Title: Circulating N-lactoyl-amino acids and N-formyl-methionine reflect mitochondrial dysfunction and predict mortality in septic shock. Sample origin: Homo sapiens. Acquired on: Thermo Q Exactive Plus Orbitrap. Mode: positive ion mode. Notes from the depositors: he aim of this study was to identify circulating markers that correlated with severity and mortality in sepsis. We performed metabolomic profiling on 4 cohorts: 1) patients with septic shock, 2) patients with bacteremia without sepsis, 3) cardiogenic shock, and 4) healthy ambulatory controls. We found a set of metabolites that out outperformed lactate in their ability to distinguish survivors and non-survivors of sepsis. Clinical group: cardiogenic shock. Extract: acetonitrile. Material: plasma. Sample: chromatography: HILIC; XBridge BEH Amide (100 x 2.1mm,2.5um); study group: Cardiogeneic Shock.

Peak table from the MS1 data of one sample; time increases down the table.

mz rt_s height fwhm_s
217.118 273 1.4e5 7
220.151 273 1.4e5 5
215.064 273 1.3e5 5
247.079 273 1.2e5 5
234.087 273 1.2e5 7
189.123 273 1.2e5 7
222.155 273 1.2e5 5
159.065 273 1.1e5 7
386.124 273 8.9e4 8
72.044 273 8.7e4 7
289.071 273 7.7e4 14
398.253 273 6.2e4 6
446.135 273 5.8e4 8
76.039 273 5.3e4 11
107.967 273 5.1e4 12
161.071 273 4.8e4 7
681.310 273 4.8e4 7
200.128 274 9.4e5 6
102.055 274 7.1e5 7
224.114 274 4.1e5 10
151.058 274 2.5e5 7
87.026 274 2.5e5 6
430.161 274 2.3e5 16
102.037 274 1.9e5 6
228.117 274 1.6e5 5
433.071 274 1.5e5 6
151.055 274 1.4e5 6
203.053 274 1.3e5 5
501.198 274 1.2e5 8
157.061 274 9.5e4 5
156.077 274 8.8e4 35
134.031 274 8.8e4 5
245.113 274 6.2e4 6
478.216 274 6.1e4 10
330.098 274 6.1e4 17
117.066 274 5.2e4 12
95.060 274 4.8e4 8
262.038 275 7.6e5 10
470.192 275 6.2e5 5
507.147 275 3.9e5 11
